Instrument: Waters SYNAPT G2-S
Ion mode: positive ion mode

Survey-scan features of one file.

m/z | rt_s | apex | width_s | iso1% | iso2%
507.7521 | 18 | 2.8e2 | 20 | - | -
113.9641 | 23 | 2.4e3 | 35 | - | -
164.9264 | 26 | 3.3e2 | 16 | - | -
130.0865 | 38 | 5.4e3 | 42 | - | -
143.0316 | 43 | 1.1e4 | 14 | - | -
110.0717 | 43 | 1.1e4 | 21 | - | -
286.8879 | 43 | 5.4e3 | 29 | - | -
103.0393 | 46 | 1.1e4 | 13 | - | -
156.0767 | 46 | 6.3e3 | 17 | - | -
257.1464 | 46 | 5.6e3 | 26 | - | -
309.1642 | 46 | 4.7e3 | 30 | - | -
102.0918 | 46 | 3.1e3 | 25 | - | -
295.1491 | 46 | 2.9e3 | 35 | - | -
233.0617 | 46 | 1.6e3 | 25 | - | -
306.1544 | 52 | 5.3e3 | 17 | - | -
116.0708 | 52 | 3.8e3 | 38 | - | -
273.1438 | 52 | 3.6e3 | 30 | - | -
291.1534 | 52 | 3.5e3 | 30 | - | -
260.1126 | 52 | 2.6e3 | 25 | - | -
409.0092 | 52 | 1.9e3 | 38 | - | -
375.1331 | 52 | 1.8e3 | 35 | - | -
331.1454 | 52 | 1.8e3 | 30 | - | -
147.1128 | 52 | 1.6e3 | 35 | - | -
283.0180 | 55 | 4.0e3 | 21 | - | -
321.0572 | 55 | 2.8e3 | 17 | - | -
489.1131 | 60 | 9.3e3 | 25 | - | -
225.0863 | 60 | 8.5e3 | 21 | - | -
270.0633 | 60 | 7.1e3 | 25 | - | -
298.1862 | 60 | 6.1e3 | 17 | - | -
239.1130 | 60 | 5.2e3 | 17 | - | -
331.1101 | 60 | 5.0e3 | 25 | - | -
362.0132 | 60 | 4.8e3 | 25 | - | -
399.1431 | 60 | 4.3e3 | 16 | - | -
252.0531 | 60 | 4.3e3 | 25 | - | -
144.0655 | 60 | 3.9e3 | 30 | - | -
274.0904 | 60 | 3.6e3 | 25 | - | -
185.0760 | 60 | 3.2e3 | 30 | - | -
259.1283 | 60 | 3.1e3 | 35 | - | -
277.1386 | 60 | 3.0e3 | 30 | - | -
306.1170 | 60 | 3.0e3 | 21 | - | -
126.0223 | 60 | 2.9e3 | 25 | - | -
234.1331 | 60 | 2.5e3 | 29 | - | -
219.0465 | 60 | 2.2e3 | 30 | - | -
225.1231 | 60 | 2.2e3 | 30 | - | -
119.0898 | 60 | 2.2e3 | 38 | - | -
422.1259 | 60 | 2.1e3 | 25 | - | -
459.1463 | 64 | 9.9e3 | 21 | 21 | -
250.0928 | 64 | 8.3e3 | 33 | 14 | -
288.2021 | 64 | 6.0e3 | 21 | - | -
346.0406 | 64 | 5.3e3 | 30 | - | -
248.1121 | 64 | 4.2e3 | 26 | - | -
286.0847 | 64 | 4.0e3 | 21 | - | -
181.0833 | 64 | 2.7e3 | 16 | - | -
164.9879 | 64 | 2.5e3 | 16 | - | -
185.0969 | 64 | 1.8e3 | 16 | - | -
175.1186 | 64 | 1.2e3 | 55 | - | -
193.9301 | 64 | 8.5e2 | 36 | - | -
347.0238 | 67 | 7.9e3 | 30 | - | -
204.1228 | 67 | 6.9e3 | 33 | - | -
402.0190 | 67 | 6.7e3 | 29 | - | -
217.0679 | 67 | 4.5e3 | 29 | - | -
195.1127 | 67 | 3.9e3 | 16 | - | -
277.1020 | 67 | 3.4e3 | 21 | - | -
133.0321 | 67 | 2.9e3 | 21 | - | -
167.0915 | 67 | 2.7e3 | 38 | - | -
582.0576 | 67 | 2.7e3 | 29 | - | -
369.0059 | 67 | 2.2e3 | 21 | - | -
295.1001 | 67 | 2.2e3 | 33 | - | -
375.0516 | 67 | 2.1e3 | 17 | - | -
165.1024 | 67 | 2.1e3 | 21 | - | -
101.0600 | 67 | 2.1e3 | 26 | - | -
176.1279 | 67 | 2.0e3 | 30 | - | -
283.1231 | 67 | 1.5e3 | 45 | - | -
136.9312 | 67 | 1.4e3 | 36 | - | -
600.0460 | 67 | 1.4e3 | 21 | - | -
338.1812 | 67 | 1.2e3 | 24 | - | -
402.1247 | 72 | 1.0e4 | 16 | - | -
364.0638 | 72 | 6.7e3 | 29 | - | -
717.1117 | 72 | 4.4e3 | 33 | - | -
401.9880 | 72 | 4.3e3 | 26 | - | -
560.0743 | 72 | 3.7e3 | 24 | - | -
158.0436 | 72 | 3.3e3 | 38 | - | -
169.0355 | 72 | 3.1e3 | 21 | - | -
584.0756 | 72 | 3.0e3 | 21 | - | -
711.1222 | 72 | 2.8e3 | 21 | - | -
304.1598 | 72 | 2.7e3 | 42 | - | -
400.1307 | 72 | 2.5e3 | 17 | - | -
159.1205 | 72 | 2.3e3 | 29 | - | -
696.1160 | 72 | 2.2e3 | 21 | - | -
733.1064 | 72 | 2.1e3 | 21 | - | -
498.9564 | 72 | 2.0e3 | 26 | - | -
642.0827 | 72 | 2.0e3 | 29 | - | -
470.0442 | 72 | 1.6e3 | 38 | - | -
424.0017 | 72 | 1.5e3 | 24 | - | -
363.0882 | 72 | 1.4e3 | 29 | - | -
341.9676 | 72 | 1.2e3 | 17 | - | -
748.0349 | 72 | 1.2e3 | 17 | - | -
733.0774 | 72 | 1.0e3 | 17 | - | -
120.9663 | 72 | 9.5e2 | 22 | - | -
386.0459 | 76 | 1.1e4 | 26 | - | -
159.0278 | 76 | 1.1e4 | 33 | 10 | -
392.0327 | 76 | 1.0e4 | 29 | 15 | -
404.1736 | 76 | 9.6e3 | 17 | - | -
239.9940 | 76 | 8.3e3 | 12 | - | -
428.0345 | 76 | 6.7e3 | 59 | 16 | -
198.9671 | 76 | 5.5e3 | 12 | - | -
360.1840 | 76 | 5.4e3 | 17 | - | -
241.9921 | 76 | 4.3e3 | 12 | - | -
234.9973 | 76 | 4.3e3 | 29 | - | -
491.1717 | 76 | 3.4e3 | 22 | - | -
408.9902 | 76 | 2.6e3 | 33 | - | -
146.0606 | 76 | 2.5e3 | 26 | - | -
361.2060 | 76 | 2.3e3 | 59 | - | -
408.0281 | 76 | 2.2e3 | 22 | - | -
241.0791 | 76 | 2.1e3 | 29 | - | -
718.0917 | 76 | 2.1e3 | 21 | - | -
481.9536 | 76 | 1.9e3 | 41 | - | -
180.0999 | 76 | 1.9e3 | 22 | - | -
103.9561 | 76 | 1.8e3 | 17 | - | -
191.9728 | 76 | 1.7e3 | 21 | - | -
192.0651 | 76 | 1.4e3 | 17 | - | -
174.0389 | 76 | 1.4e3 | 22 | - | -
319.1480 | 76 | 1.4e3 | 29 | - | -
150.0565 | 76 | 1.3e3 | 33 | - | -
120.0194 | 76 | 1.3e3 | 21 | - | -
424.1811 | 76 | 1.3e3 | 29 | - | -
196.0734 | 76 | 1.1e3 | 17 | - | -
208.9748 | 76 | 1.1e3 | 21 | - | -
228.0061 | 76 | 9.2e2 | 21 | - | -
393.0945 | 81 | 5.3e3 | 34 | - | -
294.0998 | 81 | 4.1e3 | 29 | - | -
150.0776 | 81 | 3.4e3 | 13 | - | -
282.1186 | 81 | 3.2e3 | 26 | - | -
524.0556 | 81 | 2.9e3 | 46 | - | -
393.0171 | 81 | 2.6e3 | 29 | - | -
119.0727 | 81 | 2.1e3 | 17 | - | -
237.1342 | 81 | 1.8e3 | 26 | - | -
464.9463 | 81 | 1.1e3 | 22 | - | -
355.1232 | 81 | 1.0e3 | 17 | - | -
761.0749 | 81 | 9.3e2 | 21 | - | -
147.0441 | 85 | 8.7e3 | 29 | 11 | -
123.0441 | 85 | 8.6e3 | 21 | - | -
165.0546 | 85 | 7.8e3 | 29 | 12 | -
292.1170 | 85 | 6.6e3 | 46 | 19 | -
179.0675 | 85 | 5.0e3 | 24 | - | -
557.1413 | 85 | 5.0e3 | 29 | 16 | -
276.0893 | 85 | 4.8e3 | 24 | - | -
366.0943 | 85 | 4.4e3 | 33 | - | -
182.0811 | 85 | 4.2e3 | 29 | - | -
118.0655 | 85 | 3.8e3 | 24 | - | -
175.0071 | 85 | 3.4e3 | 21 | - | -
406.1428 | 85 | 3.4e3 | 36 | - | -
149.0599 | 85 | 3.2e3 | 24 | - | -
204.0612 | 85 | 1.9e3 | 26 | - | -
204.0863 | 85 | 1.7e3 | 29 | - | -
121.0654 | 85 | 1.6e3 | 21 | - | -
107.0496 | 85 | 1.6e3 | 17 | - | -
204.0320 | 85 | 1.5e3 | 21 | - | -
809.0085 | 85 | 8.5e2 | 26 | - | -
178.0862 | 85 | 8.4e2 | 24 | - | -
314.9636 | 85 | 7.1e2 | 21 | - | -
109.0648 | 85 | 6.8e2 | 17 | - | -
652.0490 | 90 | 9.2e3 | 29 | 21 | -
350.1196 | 90 | 7.8e3 | 38 | - | -
210.0497 | 90 | 7.6e3 | 21 | - | -
442.9629 | 90 | 6.5e3 | 64 | - | -
630.0679 | 90 | 6.5e3 | 29 | 19 | -
668.0215 | 90 | 4.6e3 | 41 | 29 | -
646.0389 | 90 | 4.3e3 | 16 | - | -
334.0919 | 90 | 2.9e3 | 34 | - | -
264.1225 | 90 | 2.8e3 | 41 | - | -
626.9977 | 90 | 2.6e3 | 41 | - | -
188.0682 | 90 | 2.5e3 | 21 | - | -
589.0428 | 90 | 2.4e3 | 26 | - | -
450.0161 | 90 | 2.4e3 | 46 | - | -
660.9976 | 90 | 2.4e3 | 34 | 57 | -
744.0789 | 90 | 2.2e3 | 34 | - | -
161.0918 | 90 | 2.0e3 | 24 | - | -
405.0084 | 90 | 1.8e3 | 34 | - | -
181.0091 | 90 | 1.7e3 | 21 | - | -
428.1259 | 90 | 1.7e3 | 29 | - | -
683.9894 | 90 | 1.6e3 | 26 | - | -
448.9716 | 90 | 1.6e3 | 29 | - | -
328.1383 | 90 | 1.4e3 | 33 | - | -
409.0653 | 90 | 1.3e3 | 16 | - | -
648.9788 | 90 | 1.3e3 | 29 | - | -
226.0234 | 90 | 1.3e3 | 21 | - | -
480.9451 | 90 | 1.2e3 | 29 | - | -
686.0909 | 90 | 1.0e3 | 29 | - | -
319.0979 | 90 | 1.0e3 | 26 | - | -
644.0161 | 90 | 8.8e2 | 26 | - | -
633.0149 | 90 | 8.3e2 | 24 | - | -
611.0229 | 93 | 6.9e3 | 29 | 14 | -
462.0535 | 93 | 4.0e3 | 26 | 31 | -
379.1194 | 93 | 4.0e3 | 34 | - | -
226.0445 | 93 | 3.4e3 | 21 | - | -
290.1335 | 93 | 3.1e3 | 24 | - | -
259.0378 | 93 | 3.0e3 | 34 | - | -
674.0307 | 93 | 2.7e3 | 26 | - | -
353.1111 | 93 | 2.6e3 | 38 | - | -
468.0642 | 93 | 2.4e3 | 24 | - | -
633.0019 | 93 | 2.2e3 | 16 | - | -
197.0048 | 93 | 2.0e3 | 17 | - | -
690.0016 | 93 | 1.5e3 | 26 | - | -
215.1020 | 93 | 1.4e3 | 21 | - | -
605.0106 | 93 | 1.4e3 | 38 | - | -
444.0294 | 93 | 1.4e3 | 41 | - | -
236.9922 | 93 | 1.3e3 | 17 | - | -
221.0161 | 93 | 1.3e3 | 34 | - | -
484.0347 | 93 | 1.2e3 | 21 | - | -
594.0870 | 93 | 1.2e3 | 21 | - | -
300.2016 | 93 | 9.7e2 | 29 | - | -
682.9771 | 93 | 8.4e2 | 17 | - | -
295.0587 | 97 | 7.2e3 | 34 | - | -
312.1154 | 97 | 5.9e3 | 24 | - | -
176.0655 | 97 | 4.4e3 | 21 | - | -
113.0347 | 97 | 3.7e3 | 29 | - | -
212.0522 | 97 | 3.5e3 | 29 | - | -
578.1181 | 97 | 3.5e3 | 29 | - | -
427.0936 | 97 | 2.4e3 | 38 | - | -
564.0466 | 97 | 2.3e3 | 29 | - | -
301.1418 | 97 | 2.1e3 | 21 | - | -
369.2127 | 97 | 1.9e3 | 29 | - | -
204.0430 | 97 | 1.9e3 | 17 | - | -
286.0882 | 97 | 1.6e3 | 29 | - | -
216.0540 | 97 | 1.4e3 | 24 | - | -
286.0475 | 97 | 8.6e2 | 26 | - | -
664.1127 | 102 | 9.1e3 | 38 | 27 | -
556.1350 | 102 | 7.9e3 | 34 | - | -
366.1112 | 102 | 5.8e3 | 26 | - | -
106.0289 | 102 | 5.8e3 | 21 | - | -
333.0852 | 102 | 5.3e3 | 24 | - | -
289.0395 | 102 | 3.8e3 | 21 | - | -
322.1860 | 102 | 3.4e3 | 22 | - | -
542.0642 | 102 | 3.1e3 | 43 | - | -
329.0276 | 102 | 3.0e3 | 29 | - | -
277.0483 | 102 | 2.3e3 | 29 | - | -
298.0514 | 102 | 2.3e3 | 46 | - | -
135.0167 | 102 | 2.1e3 | 17 | - | -
328.0892 | 102 | 2.1e3 | 21 | - | -
124.0396 | 102 | 1.6e3 | 21 | - | -
710.0291 | 102 | 1.5e3 | 51 | - | -
280.1171 | 102 | 1.4e3 | 26 | - | -
298.9945 | 102 | 9.8e2 | 29 | - | -
679.1009 | 105 | 1.1e4 | 43 | 26 | 10
695.0707 | 105 | 7.0e3 | 43 | - | -
360.1836 | 105 | 6.6e3 | 17 | - | -
189.0755 | 105 | 2.4e3 | 29 | - | -
382.0874 | 105 | 2.4e3 | 33 | - | -
342.0714 | 105 | 2.1e3 | 29 | - | -
282.1411 | 105 | 2.0e3 | 33 | - | -
704.0204 | 105 | 1.9e3 | 38 | - | -
358.0463 | 105 | 1.8e3 | 17 | - | -
353.1336 | 105 | 1.5e3 | 26 | - | -
633.1192 | 105 | 1.4e3 | 29 | - | -
680.2028 | 105 | 1.3e3 | 24 | - | -
808.0057 | 105 | 1.2e3 | 41 | - | -
262.0887 | 110 | 6.7e3 | 29 | - | -
215.1384 | 110 | 4.2e3 | 26 | - | -
278.0642 | 110 | 3.5e3 | 21 | - | -
253.1167 | 110 | 2.8e3 | 17 | - | -
204.1336 | 110 | 2.5e3 | 36 | - | -
308.1123 | 110 | 2.4e3 | 29 | - | -
705.0276 | 110 | 2.4e3 | 29 | - | -
692.0594 | 110 | 2.3e3 | 33 | - | -
617.1253 | 110 | 2.1e3 | 21 | - | -
218.0644 | 110 | 1.9e3 | 21 | - | -
289.0467 | 110 | 1.8e3 | 29 | - | -
693.0482 | 110 | 1.7e3 | 17 | - | -
344.1324 | 110 | 1.5e3 | 22 | - | -
231.0833 | 110 | 1.3e3 | 21 | - | -
556.2170 | 110 | 1.3e3 | 24 | - | -
247.0558 | 110 | 1.1e3 | 45 | - | -
712.0279 | 110 | 1.0e3 | 34 | - | -
636.2693 | 110 | 1.0e3 | 24 | - | -
614.2248 | 110 | 9.8e2 | 21 | - | -
299.0005 | 110 | 8.6e2 | 50 | - | -
688.0495 | 114 | 1.1e4 | 43 | - | -
689.0551 | 114 | 1.1e4 | 33 | 37 | 41
671.0721 | 114 | 4.7e3 | 38 | - | -
227.1385 | 114 | 3.9e3 | 26 | - | -
711.0387 | 114 | 3.6e3 | 38 | - | -
348.1681 | 114 | 3.5e3 | 41 | - | -
675.0687 | 114 | 2.5e3 | 38 | 69 | 71
243.5606 | 114 | 2.4e3 | 26 | - | -
611.1399 | 114 | 2.1e3 | 29 | - | -
215.5404 | 114 | 1.9e3 | 29 | - | -
672.5806 | 114 | 1.8e3 | 33 | - | -
147.0765 | 114 | 1.3e3 | 29 | - | -
295.1499 | 114 | 1.0e3 | 26 | - | -
239.0484 | 114 | 1.0e3 | 21 | - | -
619.1619 | 114 | 9.4e2 | 21 | - | -
614.4332 | 114 | 9.0e2 | 29 | - | -
660.1081 | 114 | 7.7e2 | 33 | - | -
199.0711 | 119 | 5.8e3 | 33 | - | -
467.0878 | 119 | 5.2e3 | 33 | - | -
670.0755 | 119 | 4.2e3 | 33 | - | -
550.1243 | 119 | 4.1e3 | 58 | - | -
613.1949 | 119 | 3.9e3 | 26 | - | -
213.1231 | 119 | 3.2e3 | 33 | - | -
344.0875 | 119 | 2.9e3 | 33 | - | -
664.0737 | 119 | 2.6e3 | 38 | 64 | -
614.3294 | 119 | 2.2e3 | 21 | - | -
164.0567 | 119 | 2.1e3 | 17 | - | -
426.2450 | 119 | 1.8e3 | 26 | - | -
680.5696 | 119 | 1.7e3 | 33 | 89 | -
266.5612 | 119 | 1.7e3 | 16 | - | -
274.1016 | 119 | 1.7e3 | 26 | - | -
574.0902 | 119 | 1.7e3 | 43 | - | -
336.0397 | 119 | 1.6e3 | 24 | - | -
670.1769 | 119 | 1.6e3 | 26 | - | -
241.1539 | 119 | 1.5e3 | 74 | - | -
219.5588 | 119 | 1.4e3 | 34 | - | -
586.1508 | 119 | 1.4e3 | 33 | - | -
317.5435 | 119 | 1.3e3 | 29 | - | -
639.1178 | 119 | 1.3e3 | 24 | - | -
315.1283 | 119 | 1.3e3 | 33 | - | -
289.5633 | 119 | 1.1e3 | 26 | - | -
614.3534 | 119 | 1.1e3 | 21 | - | -
733.0240 | 119 | 9.6e2 | 38 | - | -
670.5794 | 119 | 9.3e2 | 26 | - | -
299.5684 | 122 | 8.7e3 | 33 | 31 | -
211.0201 | 122 | 8.7e3 | 29 | - | -
466.1039 | 122 | 8.6e3 | 33 | 15 | 19
276.5653 | 122 | 8.4e3 | 29 | 27 | -
238.0503 | 122 | 7.4e3 | 33 | - | -
308.5821 | 122 | 7.4e3 | 29 | - | -
209.0045 | 122 | 7.1e3 | 33 | - | -
261.0529 | 122 | 6.7e3 | 33 | 35 | -
224.0530 | 122 | 5.4e3 | 33 | - | -
258.1094 | 122 | 5.1e3 | 33 | - | -
265.0301 | 122 | 4.9e3 | 33 | - | -
245.0584 | 122 | 4.8e3 | 38 | - | -
288.0640 | 122 | 4.8e3 | 33 | - | -
197.1280 | 122 | 4.6e3 | 17 | - | -
233.0581 | 122 | 4.1e3 | 33 | - | -
675.0806 | 122 | 3.9e3 | 34 | - | -
267.5545 | 122 | 3.7e3 | 33 | - | -
237.1341 | 122 | 3.7e3 | 21 | - | -
298.0761 | 122 | 3.5e3 | 29 | - | -
142.0499 | 122 | 3.2e3 | 33 | - | -
268.0518 | 122 | 3.2e3 | 29 | - | -
327.0541 | 122 | 3.2e3 | 34 | - | -
185.0379 | 122 | 3.1e3 | 29 | - | -
140.0165 | 122 | 3.1e3 | 33 | - | -
162.0218 | 122 | 2.9e3 | 33 | - | -
658.5843 | 122 | 2.8e3 | 26 | 90 | -
605.0514 | 122 | 2.6e3 | 33 | - | -
617.2968 | 122 | 2.6e3 | 17 | - | -
674.0986 | 122 | 2.4e3 | 38 | - | -
362.0062 | 122 | 2.3e3 | 38 | - | -
340.0602 | 122 | 2.3e3 | 29 | - | -
211.0708 | 122 | 2.3e3 | 33 | - | -
522.0668 | 122 | 2.3e3 | 33 | - | -
145.0609 | 122 | 2.2e3 | 33 | - | -
696.0711 | 122 | 2.2e3 | 29 | - | -
142.0322 | 122 | 2.1e3 | 33 | - | -
475.0935 | 122 | 2.1e3 | 34 | - | -
181.0606 | 122 | 2.1e3 | 33 | - | -
693.0581 | 122 | 2.0e3 | 38 | - | -
353.0147 | 122 | 1.9e3 | 34 | 35 | -
170.0268 | 122 | 1.9e3 | 34 | - | -
102.0552 | 122 | 1.9e3 | 29 | - | -
256.0915 | 122 | 1.8e3 | 33 | - | -
662.0741 | 122 | 1.8e3 | 21 | - | -
260.5612 | 122 | 1.8e3 | 26 | - | -
337.0624 | 122 | 1.6e3 | 26 | - | -
297.5447 | 122 | 1.6e3 | 34 | - | -
655.0946 | 122 | 1.5e3 | 16 | - | -
322.0521 | 122 | 1.4e3 | 29 | - | -
614.4802 | 122 | 1.4e3 | 24 | - | -
360.0615 | 122 | 1.4e3 | 17 | - | -
191.0479 | 122 | 1.3e3 | 41 | - | -
317.0496 | 122 | 1.2e3 | 38 | - | -
686.0483 | 122 | 1.2e3 | 38 | - | -
246.5635 | 122 | 1.2e3 | 21 | - | -
309.0771 | 122 | 1.2e3 | 29 | - | -
338.0420 | 122 | 1.1e3 | 29 | - | -
298.9775 | 122 | 9.9e2 | 29 | - | -
213.0162 | 122 | 9.9e2 | 21 | - | -
666.5695 | 122 | 9.8e2 | 21 | - | -
381.0860 | 126 | 9.0e3 | 50 | - | -
278.1311 | 126 | 8.2e3 | 16 | 16 | -
421.0821 | 126 | 7.5e3 | 54 | 19 | -
318.0721 | 126 | 7.4e3 | 34 | 28 | -
350.1797 | 126 | 6.6e3 | 21 | 20 | -
334.0409 | 126 | 5.8e3 | 34 | 27 | -
294.1534 | 126 | 4.8e3 | 33 | - | -
659.1026 | 126 | 4.2e3 | 29 | - | -
261.5345 | 126 | 3.8e3 | 38 | 42 | -
335.0412 | 126 | 3.4e3 | 34 | - | -
292.2010 | 126 | 3.0e3 | 16 | - | -
322.1191 | 126 | 2.7e3 | 16 | - | -
613.1162 | 126 | 2.7e3 | 29 | - | -
378.0083 | 126 | 2.5e3 | 29 | - | -
361.0016 | 126 | 2.1e3 | 38 | - | -
330.0714 | 126 | 2.0e3 | 33 | - | -
500.2436 | 126 | 1.9e3 | 29 | - | -
535.1845 | 126 | 1.8e3 | 29 | - | -
345.0289 | 126 | 1.8e3 | 41 | - | -
